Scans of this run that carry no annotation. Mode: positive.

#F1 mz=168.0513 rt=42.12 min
101.0288 99
101.9538 248
102.0153 140
106.9797 999
121.8980 84
132.9635 200
135.9811 185
137.9002 364

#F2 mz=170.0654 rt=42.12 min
102.9531 123
108.9634 999
122.9371 340
125.0850 105
128.8581 85
130.9545 535
133.8940 370
134.1775 113
154.0364 75
155.8659 162
157.0060 77

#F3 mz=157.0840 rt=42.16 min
100.9547 87
102.9528 999
107.8596 83
117.0503 411
129.0184 532
132.9084 386
143.8938 90
151.9034 66

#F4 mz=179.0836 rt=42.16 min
100.9539 398
101.0180 999
102.9582 152
103.0125 250
103.9564 103
104.0116 61
109.9539 80
127.9383 127
136.0257 58
137.9048 144
138.9159 61
140.9529 177
152.9063 66
176.8801 107

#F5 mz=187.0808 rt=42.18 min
100.9644 999
102.0939 415
102.9608 409
103.9515 365
104.0495 267
104.9320 105
115.1340 75
127.0182 70
128.8654 77
147.9302 479
159.9751 77
174.1223 105
175.1543 70

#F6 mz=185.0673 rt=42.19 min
100.1273 45
100.9540 999
101.9731 167
102.9455 134
106.9611 103
108.9281 98
110.9469 250
112.9656 107
115.0431 267
120.9481 306
121.0012 40
123.9288 253
124.9163 109
124.9337 77
129.0159 99
131.0771 41
131.9079 100
146.9895 164
162.9356 58

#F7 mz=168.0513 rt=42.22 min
100.9471 867
100.9765 289
103.9645 701
106.0420 361
125.0788 187
128.0614 997
136.1025 604
157.8320 218
160.9177 999

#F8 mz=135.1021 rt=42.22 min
104.9581 681
105.0289 75
105.0866 100
106.0657 522
108.0802 999
119.0336 255
124.9823 65

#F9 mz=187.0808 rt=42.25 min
100.9561 999
101.0162 297
101.1255 57
101.9546 394
103.9571 405
104.9690 202
105.1326 85
112.9643 229
127.9454 141
132.9669 130
144.9320 384
145.0911 294
160.9241 198
170.9221 282

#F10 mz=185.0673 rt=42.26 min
100.9538 999
102.9395 81
120.9524 140
127.9650 192
128.9604 149
132.9606 95
149.0086 46

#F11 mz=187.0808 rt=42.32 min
100.9564 999
101.0126 220
101.9571 55
102.0826 85
102.9579 120
103.1308 69
103.9531 278
126.9552 440
127.9559 188
128.9597 172
140.9595 67
144.9336 684
159.9220 70
159.9467 59
174.8886 109

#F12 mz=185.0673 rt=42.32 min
100.9582 999
103.9410 474
114.9545 642
122.9502 318
124.9566 110
125.9304 260
126.9368 144
126.9598 103
127.9319 435
127.9636 667
140.9517 96
142.9325 234
148.1365 107
162.8996 53
168.0466 53

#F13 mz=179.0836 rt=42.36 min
101.0173 999
102.0153 83
103.0140 603
104.0077 47
104.9690 80
120.9668 123
132.9066 44
132.9567 42
134.8483 85
138.9116 49
174.8824 50

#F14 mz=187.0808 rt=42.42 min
100.9560 999
101.9509 282
104.9719 138
106.9648 163
120.9781 101
122.9541 56
124.9595 227
125.8951 47
131.0510 67
131.1078 75
131.1615 163
132.9594 250
143.9396 52
144.9293 123
145.0716 49
151.9476 48
160.9231 188
176.8831 192

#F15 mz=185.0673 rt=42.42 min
100.9556 999
102.9311 199
104.9521 117
106.9725 240
112.9704 316
114.1056 255
120.9513 522
123.9495 204
130.1549 230
130.9535 186
140.9357 67
143.9732 291

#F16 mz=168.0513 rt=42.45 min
100.9557 826
102.9559 999
108.9554 491
114.0219 70
122.0986 402
123.0396 86
125.9463 92
145.9307 394
152.0630 283
156.0142 69

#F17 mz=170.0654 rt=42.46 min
100.9499 122
102.9543 999
103.0291 49
103.0773 46
112.9527 145
126.0791 54
134.0340 85

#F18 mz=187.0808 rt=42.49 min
100.9533 714
101.9607 181
102.9438 299
103.9527 999
110.9364 224
122.9428 206
129.9683 477
140.9365 502
140.9684 133
142.9266 325
147.1470 164
160.9135 137
162.9270 481
162.9646 82
164.0846 81

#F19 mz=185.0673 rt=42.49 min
100.9603 999
101.0415 52
101.0705 51
101.9546 354
102.1018 97
102.9491 327
102.9747 112
104.9627 141
110.0081 193
110.9457 186
111.9294 305
120.9510 490
123.9373 174
128.9584 462
141.9306 135
142.9299 129
144.9192 348
145.9330 116
148.0399 132
162.9090 97
167.0779 66

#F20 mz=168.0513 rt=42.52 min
100.9529 999
102.9943 120
105.0394 206
110.9560 120
113.9626 287
114.0033 113
122.9625 296
125.9567 230
128.0721 198
128.9610 719
144.0609 113
162.8733 130

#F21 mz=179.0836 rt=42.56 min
100.9544 117
101.0179 999
103.0146 197
104.0081 53
106.9682 91
129.9681 45
132.9692 108
138.9128 84
140.9312 50
142.9313 47
160.9220 70

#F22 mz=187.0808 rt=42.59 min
100.9570 999
101.0161 91
102.9502 331
104.9324 220
110.9396 134
115.9077 321
122.9380 239
132.9731 558
139.0559 103
141.9280 937
141.9648 142
153.0126 341
154.8403 89
160.9120 154
174.1934 88
174.8605 490

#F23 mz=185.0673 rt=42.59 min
100.9552 999
102.9578 48
104.9377 307
105.0723 405
106.0927 229
106.1392 47
114.9357 66
120.9556 329
121.9254 340
124.9536 467
125.0094 49
127.1678 47
142.9336 58
144.9400 185
181.9075 88

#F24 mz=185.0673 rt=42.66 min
100.9559 999
109.0690 119
110.9485 304
112.9683 663
120.9628 606
125.9314 203
142.9280 717
142.9678 70
143.9185 463
143.9852 79
144.9316 751
150.9218 87

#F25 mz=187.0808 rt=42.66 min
100.9548 999
101.0155 355
101.0480 77
108.9395 118
112.0712 188
128.9575 90
129.9594 106
130.9049 52
132.9616 185
142.8904 68
142.9361 85
176.8766 184

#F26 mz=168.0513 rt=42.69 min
100.9559 999
101.0802 69
104.9498 197
110.0835 51
141.0566 46

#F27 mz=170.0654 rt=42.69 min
100.9520 169
120.9575 999
121.0305 74
126.0385 546
126.1239 88

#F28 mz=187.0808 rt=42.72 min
100.9559 999
103.9027 77
103.9539 143
104.8923 420
115.9196 65
121.9443 560
122.9524 420
126.9066 142
141.9264 101
141.9555 77
143.9364 240
144.9281 584
145.1278 64
162.1108 70
171.9353 174
174.7907 76

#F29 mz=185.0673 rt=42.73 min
100.9528 642
101.9578 542
102.9552 548
110.9647 215
120.9528 999
122.9516 474
127.9850 202
128.0067 139
129.8924 728
133.8959 139
136.0917 79
139.1201 80
144.9380 375
146.9115 505
146.9672 102
158.9795 85

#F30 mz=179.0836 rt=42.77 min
100.9528 185
101.0168 999
102.0181 74
103.0128 401
103.1343 49
104.0115 44
104.9459 163
104.9651 144
110.9445 184
112.9615 46
129.0580 331
142.9399 46
143.9247 138
144.9392 107
160.9193 103
161.9168 148

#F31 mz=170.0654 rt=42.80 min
100.9640 999
101.0015 76
109.0628 97
111.9204 669
112.0441 75
120.9648 279
122.9355 580
128.0543 857
140.9490 102

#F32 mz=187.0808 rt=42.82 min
100.9557 999
102.9495 537
103.9576 165
110.9532 200
116.9241 566
124.9620 926
126.9313 339
140.9098 193
143.9339 293
144.9271 399
157.8911 399
160.9503 193

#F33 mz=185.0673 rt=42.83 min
100.9570 999
101.0091 54
102.9591 229
103.1157 48
104.0048 122
104.9665 135
105.9486 358
116.9730 244
120.9550 137
126.9207 184
130.9552 252
139.1403 53
141.1732 54
142.9326 544
162.9260 113
168.2024 94
182.9127 82

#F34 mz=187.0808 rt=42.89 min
100.0356 81
100.9585 999
101.0170 539
102.9591 210
102.9963 303
104.9256 613
104.9633 881
113.9628 464
123.9925 82
126.9382 136
128.0624 91
128.9619 411
130.9565 635
131.0489 326
139.1741 89
146.9430 235
153.8873 81
160.9316 696
160.9765 81

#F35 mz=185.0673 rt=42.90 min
100.9542 999
101.9552 139
102.0036 54
102.9370 159
104.8939 53
108.9621 135
111.9291 51
115.0485 179
117.0314 105
124.9319 76
128.0567 45
128.9582 176
140.9328 144
147.8764 43
165.8205 44
170.0965 82

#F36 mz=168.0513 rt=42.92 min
100.9270 440
102.9503 999
113.9597 332
122.9354 543
123.9160 234
126.8978 201

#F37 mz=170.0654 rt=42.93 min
100.9531 999
101.0209 79
103.9319 248
109.8614 62
113.9674 194
120.9458 767
124.9672 207
125.0335 63
150.9472 86

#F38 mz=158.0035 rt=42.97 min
100.9556 677
101.0256 505
101.0811 267
115.0536 753
129.9610 811
130.1022 86
130.9634 999

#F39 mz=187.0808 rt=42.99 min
100.9571 999
103.9569 141
104.9562 407
115.0496 464
116.9688 674
128.9608 518
130.9580 511
138.8761 205
143.9787 234
144.9329 247
156.9982 418
160.9256 342
162.9321 111
171.9333 129

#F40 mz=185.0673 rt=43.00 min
100.9563 935
101.9678 114
105.1413 83
106.8761 75
110.9077 999
112.8922 139
112.9642 393
112.9948 90
120.9583 539
122.9681 475
123.0819 73
126.9280 380
128.9613 106
129.0697 668
131.0791 98
144.9171 550
160.9136 240
168.9271 331

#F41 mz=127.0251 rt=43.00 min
102.9196 999
105.7258 98
106.7024 113
122.9636 571

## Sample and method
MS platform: 6530 QTOF/MS
This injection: run type: blank
Title: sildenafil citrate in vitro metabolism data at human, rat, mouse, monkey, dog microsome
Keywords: sildenafil, liver microsome, metabolite, metabolism
MassIVE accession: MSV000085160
